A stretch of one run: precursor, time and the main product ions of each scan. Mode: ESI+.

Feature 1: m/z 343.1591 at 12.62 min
105.0058 37 | 105.0330 213 | 106.0390 29 | 136.9296 57 | 156.9705 56 | 161.0977 57 | 162.8540 27 | 163.0742 999 | 164.0775 209 | 213.9877 30 | 235.0480 42 | 235.9947 27 | 250.8708 46 | 256.9475 42 | 258.0013 39 | 269.2513 32 | 282.0889 42 | 282.8898 30 | 317.1017 39 | 320.0748 27 | 340.1423 42

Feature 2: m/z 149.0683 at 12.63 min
88.0146 68 | 105.0330 999 | 129.0257 93 | 131.9497 43 | 131.9727 66 | 132.0034 57 | 135.1089 123 | 140.0251 61 | 146.0298 66

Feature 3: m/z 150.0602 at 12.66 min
89.0645 111 | 104.0088 64 | 105.0338 999 | 106.0158 127 | 128.0168 107 | 132.0074 151 | 135.1005 219 | 139.9815 103 | 140.9485 72 | 150.0616 919

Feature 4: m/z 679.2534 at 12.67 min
122.9723 53 | 244.8800 58 | 249.0475 70 | 337.1028 666 | 338.1090 147 | 365.1362 999 | 366.1397 245 | 367.1365 47 | 368.9735 60 | 393.3742 64 | 444.7362 38 | 466.9399 49 | 513.9611 41 | 534.9814 73 | 557.6150 55 | 592.6205 43 | 595.4260 73 | 601.6230 43 | 607.7306 38 | 610.8802 34 | 637.5405 102 | 651.6402 49

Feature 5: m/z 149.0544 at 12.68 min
87.0473 101 | 95.0489 54 | 105.0332 999 | 106.0365 76 | 116.9704 89 | 125.0515 82 | 135.1046 136 | 136.1069 111

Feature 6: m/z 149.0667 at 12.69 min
95.0505 73 | 98.9685 52 | 104.0062 95 | 105.0334 999 | 106.0350 86 | 113.9671 92 | 122.0224 73 | 126.9723 131 | 129.9995 95 | 135.1044 67 | 139.9854 79 | 140.9504 64

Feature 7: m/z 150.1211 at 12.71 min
95.0500 84 | 97.9876 92 | 105.0342 999 | 106.0295 121 | 126.0329 171 | 135.1048 163

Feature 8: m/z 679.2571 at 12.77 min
105.0338 74 | 111.0575 74 | 233.0790 69 | 292.9025 59 | 293.1942 40 | 335.0734 45 | 337.0575 48 | 337.1039 633 | 338.1101 157 | 365.1357 999 | 366.0768 107 | 366.1425 314 | 382.8167 55 | 417.0353 83 | 418.9545 59 | 425.1609 40 | 440.9277 45 | 470.0014 52 | 509.7872 76 | 544.0087 52 | 547.0385 45 | 551.6600 45 | 576.6774 57 | 580.7842 43 | 587.7079 48 | 593.3387 45 | 593.8698 43 | 616.8386 40 | 627.0798 45 | 630.3870 74

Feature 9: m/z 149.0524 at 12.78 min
84.9594 96 | 105.0332 999 | 122.0243 113 | 130.0075 79 | 134.0951 75 | 135.1040 267

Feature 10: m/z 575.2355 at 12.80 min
154.9938 63 | 261.0577 57 | 261.1082 420 | 262.1104 177 | 262.9083 75 | 263.1217 75 | 267.1548 69 | 300.7473 90 | 315.1224 102 | 315.8024 63 | 328.2816 87 | 332.1439 81 | 337.1033 999 | 338.1096 264 | 339.0971 57 | 339.1247 132 | 355.2588 66 | 365.1318 837 | 366.1377 522 | 367.1198 75 | 386.8752 48 | 430.9422 66 | 460.1184 60 | 471.1354 78 | 480.2518 93 | 502.9118 51 | 506.6683 78 | 510.4701 111 | 526.8206 57 | 555.9555 54 | 572.8009 48

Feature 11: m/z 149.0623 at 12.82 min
88.0143 16 | 105.0335 245 | 127.0341 16 | 130.0055 11 | 131.9197 10 | 131.9740 11 | 134.0955 18 | 135.1042 11 | 136.9295 11 | 149.0592 999

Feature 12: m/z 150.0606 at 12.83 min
89.0545 75 | 95.0490 103 | 104.0034 84 | 105.0352 999 | 106.0358 50 | 117.0169 75 | 120.0791 72 | 128.0178 87 | 134.0987 125 | 135.1042 247 | 144.9777 75 | 147.0302 81

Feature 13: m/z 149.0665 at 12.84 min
90.9021 158 | 93.0712 184 | 95.0503 117 | 105.0304 999 | 120.0208 107 | 131.0503 107 | 135.1042 219 | 138.9862 102 | 139.0307 112

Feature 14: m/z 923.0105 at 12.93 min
175.9864 47 | 229.9178 50 | 232.9247 39 | 245.9342 45 | 246.9237 37 | 247.0043 34 | 247.9317 186 | 249.9231 37 | 250.9130 102 | 254.9674 36 | 299.9264 43 | 319.9298 35 | 321.9284 191 | 339.9409 94 | 341.9367 76 | 342.9232 32 | 431.9540 68 | 433.9443 152 | 453.9490 115 | 454.9363 34 | 543.9568 73 | 545.9578 51 | 563.9659 60 | 565.9590 204 | 566.9605 58 | 655.9780 42 | 657.9694 71 | 675.9863 59 | 677.9767 454 | 678.9745 69 | 769.9786 38 | 789.9918 731 | 790.9918 101 | 923.0108 999

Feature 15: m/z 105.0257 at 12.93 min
77.4441 685 | 95.0491 999

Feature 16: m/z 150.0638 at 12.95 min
77.0387 97 | 105.0336 999 | 130.9643 92 | 132.0050 175 | 140.0287 82

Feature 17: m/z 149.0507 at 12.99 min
77.0383 174 | 97.0068 45 | 105.0349 999 | 117.9763 48 | 132.0034 240

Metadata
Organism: Homo sapiens
Acquired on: maXis
This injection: material: feces
Project: Danone fermentation study
